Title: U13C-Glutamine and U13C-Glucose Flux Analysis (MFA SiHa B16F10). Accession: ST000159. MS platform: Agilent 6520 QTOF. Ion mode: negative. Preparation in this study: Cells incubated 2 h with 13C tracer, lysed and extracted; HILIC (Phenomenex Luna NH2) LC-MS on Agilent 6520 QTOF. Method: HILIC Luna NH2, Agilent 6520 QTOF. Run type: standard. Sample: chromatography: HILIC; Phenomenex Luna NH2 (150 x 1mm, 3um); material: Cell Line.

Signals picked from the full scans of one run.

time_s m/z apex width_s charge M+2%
1911 352.856 1.1e3 6 - -
1911 257.924 1.1e3 15 - -
1912 225.080 1.4e3 67 - -
1912 186.973 1.3e3 14 - -
1912 366.157 9.3e2 46 - -
1912 358.994 9.3e2 15 - -
1915 534.814 1.1e3 13 - -
1916 276.103 1.1e3 23 - -
1917 412.825 1.3e3 57 - -
1918 202.055 1.9e3 205 - -
1918 212.080 9.6e2 19 - -
1919 345.014 1.1e3 23 - -
1920 186.976 1.3e3 15 - -
1921 465.162 1.6e3 8 - -
1921 263.099 1.4e3 15 - -
1922 599.234 1.6e3 72 - -
1923 291.104 1.7e3 8 - -
1923 448.986 1.0e3 9 - -
1923 120.035 9.4e2 31 - -
1924 393.291 1.1e3 93 - -
1924 116.964 9.8e2 55 - -
1926 361.188 1.4e3 101 - -
1926 194.060 9.5e2 30 - -
1929 443.132 1.1e3 35 - -
1931 234.924 1.2e3 83 - -
1932 465.153 1.5e3 18 - -
1933 195.035 1.7e3 50 - -
1933 272.886 1.2e3 26 - -
1933 293.896 9.6e2 10 - -
1934 406.161 1.9e3 184 - -
1934 233.050 1.3e3 9 - -
1935 202.053 1.5e3 6 - -
1935 196.996 1.5e3 128 - -
1935 248.047 9.8e2 34 - -
1937 327.028 1.2e3 40 - -
1937 356.000 1.1e3 17 - -
1938 353.141 1.5e3 12 - -
1938 330.992 1.3e3 37 - -
1938 370.872 1.0e3 8 - -
1938 194.059 9.6e2 9 - -
1940 353.136 1.3e3 11 - -
1940 276.101 1.2e3 22 - -
1940 319.147 1.1e3 28 - -
1940 234.078 1.0e3 8 - -
1940 432.260 9.4e2 53 - -
1941 234.082 1.2e3 11 - -
1941 534.806 1.0e3 12 - -
1941 435.967 9.6e2 9 - -
1942 351.098 1.5e3 22 - -
1943 233.925 1.4e3 32 - -
1943 195.907 1.0e3 49 - -
1943 345.096 9.4e2 20 - -
1943 358.995 9.2e2 27 - -
1944 263.105 1.5e3 25 - -
1944 265.004 9.9e2 8 - -
1945 277.121 1.4e3 19 - -
1945 345.091 1.3e3 8 - -
1946 312.988 1.8e3 59 - -
1946 192.069 1.4e3 4 - -
1946 345.012 9.4e2 11 - -
1947 290.063 1.4e3 100 - -
1948 286.913 2.1e3 74 - -
1948 199.172 1.0e3 34 - -
1949 277.124 1.4e3 17 - -
1949 494.947 1.0e3 61 - -
1949 294.106 9.7e2 33 - -
1951 389.309 1.9e3 71 - -
1951 120.034 1.2e3 10 - -
1951 357.993 1.0e3 10 - -
1952 233.047 1.6e3 16 - -
1952 263.102 1.4e3 22 - -
1952 286.050 1.1e3 91 - -
1954 192.071 1.7e3 15 - -
1954 209.071 1.5e3 9 - -
1954 277.119 1.3e3 25 - -
1954 157.124 1.3e3 195 - -
1954 288.909 1.3e3 10 - -
1954 276.104 1.2e3 21 - -
1954 442.137 1.1e3 24 - -
1954 257.926 1.0e3 48 - -
1955 274.054 1.4e3 51 - -
1955 235.182 1.0e3 40 - -
1955 196.906 1.0e3 11 - -
1955 265.005 1.0e3 74 - -
1956 234.082 1.0e3 22 - -
1956 319.144 9.4e2 13 - -
1957 176.897 1.1e3 38 - -
1958 723.579 1.3e3 44 1 -
1958 353.141 1.3e3 13 - -
1958 120.037 1.0e3 6 - -
1959 345.089 1.7e3 20 - -
1959 212.080 1.1e3 48 - -
1959 293.895 1.0e3 13 - -
1959 288.068 9.6e2 34 - -
1960 600.235 9.6e2 25 - -
1961 304.063 1.0e3 13 - -
1962 334.144 2.0e3 17 - -
1963 262.075 1.2e3 9 - -
1965 220.066 1.3e3 54 - -
1965 297.030 1.3e3 24 - -
1966 353.139 1.4e3 12 - -
1967 263.105 1.3e3 15 - -
1967 349.077 1.1e3 22 - -
1968 272.106 1.5e3 7 - -
1969 272.885 9.9e2 50 - -
1970 409.235 1.4e3 12 - -
1973 234.079 1.1e3 12 - -
1973 288.913 1.0e3 15 - -
1974 442.144 9.2e2 12 - -
1975 288.068 9.8e2 22 - -
1975 473.846 9.8e2 43 - -
1976 395.866 1.2e3 5 - -
1977 327.029 1.3e3 19 - -
1979 248.045 1.1e3 12 - -
1979 339.034 9.3e2 65 - -
1980 465.162 1.7e3 8 - -
1981 353.142 1.3e3 12 - -
1981 318.889 1.1e3 46 - -
1982 276.100 1.1e3 75 - -
1983 209.070 2.1e3 135 - -
1983 304.063 9.9e2 7 - -
1984 261.060 1.6e3 9 - -
1984 330.994 1.2e3 35 - -
1984 393.290 1.1e3 31 - -
1984 225.076 1.0e3 8 - -
1984 723.575 9.5e2 6 1 -
1985 357.998 1.3e3 115 - -
1985 345.093 1.3e3 9 - -
1985 294.891 1.3e3 15 - -
1985 234.082 1.2e3 14 - -
1985 351.096 1.1e3 39 - -
1985 274.880 9.7e2 10 - -
1986 264.009 1.3e3 20 - -
1986 263.104 1.3e3 33 - -
1987 195.037 1.6e3 24 - -
1987 186.976 1.2e3 8 - -
1987 288.909 1.2e3 29 - -
1991 435.974 9.6e2 8 - -
1992 272.102 1.9e3 37 - -
1992 286.103 1.4e3 61 - -
1993 277.120 1.5e3 51 - -
1993 442.137 1.0e3 21 - -
1995 262.076 1.0e3 10 - -
1996 235.182 1.1e3 56 - -
1997 334.145 2.1e3 44 - -
1998 261.126 9.7e2 45 - -
1999 233.048 1.6e3 57 - -
2000 409.238 1.8e3 19 - -
2000 345.096 1.2e3 15 - -
2001 196.994 1.4e3 19 - -
2001 297.028 1.3e3 13 - -
2001 234.922 1.1e3 14 - -
2001 432.259 9.4e2 27 - -
2002 234.077 1.0e3 7 - -
2002 327.032 9.9e2 8 - -
2003 353.141 1.4e3 32 - -
2003 319.143 1.2e3 35 - -
2004 330.990 1.0e3 9 - -
2005 132.997 9.3e2 8 - -
2006 356.000 1.0e3 58 - -
2007 233.050 1.4e3 11 - -
2007 195.034 1.2e3 9 - -
2008 352.860 1.1e3 10 - -
2008 518.848 1.0e3 61 - -
2008 349.077 9.4e2 23 - -
2009 220.068 1.0e3 8 - -
2010 599.234 1.4e3 101 - -
2010 345.093 1.2e3 16 - -
2012 737.593 1.3e3 70 - -
2012 120.038 1.0e3 20 - -
2013 274.882 1.1e3 69 - -
2014 297.031 1.3e3 34 - -
2014 339.034 1.0e3 35 - -
2014 370.869 9.2e2 45 - -
2016 171.140 1.0e3 16 - -
2017 291.101 2.1e3 91 - -
2017 286.105 1.4e3 30 - -
2018 233.047 1.6e3 25 - -
2020 234.080 1.1e3 8 - -
2020 288.912 9.7e2 53 - -
2022 377.188 9.6e2 67 - -
2023 443.129 1.2e3 12 - -
2023 345.089 1.2e3 13 - -
2024 397.866 1.3e3 66 - -
2024 220.068 1.2e3 8 - -
2024 234.924 9.9e2 23 - -
2026 234.078 1.0e3 15 - -
2027 327.026 1.2e3 23 - -
2027 393.291 1.0e3 58 - -
2028 406.162 1.7e3 54 - -
2028 409.236 1.5e3 13 - -
2029 272.884 1.2e3 28 - -
2029 263.105 1.2e3 15 - -
2031 465.155 1.4e3 12 - -
2032 443.134 1.3e3 6 - -
2032 186.973 1.2e3 21 - -
2033 196.994 1.2e3 16 - -
2033 349.077 1.1e3 38 - -
2036 286.103 1.7e3 51 - -
2037 195.035 1.3e3 26 - -
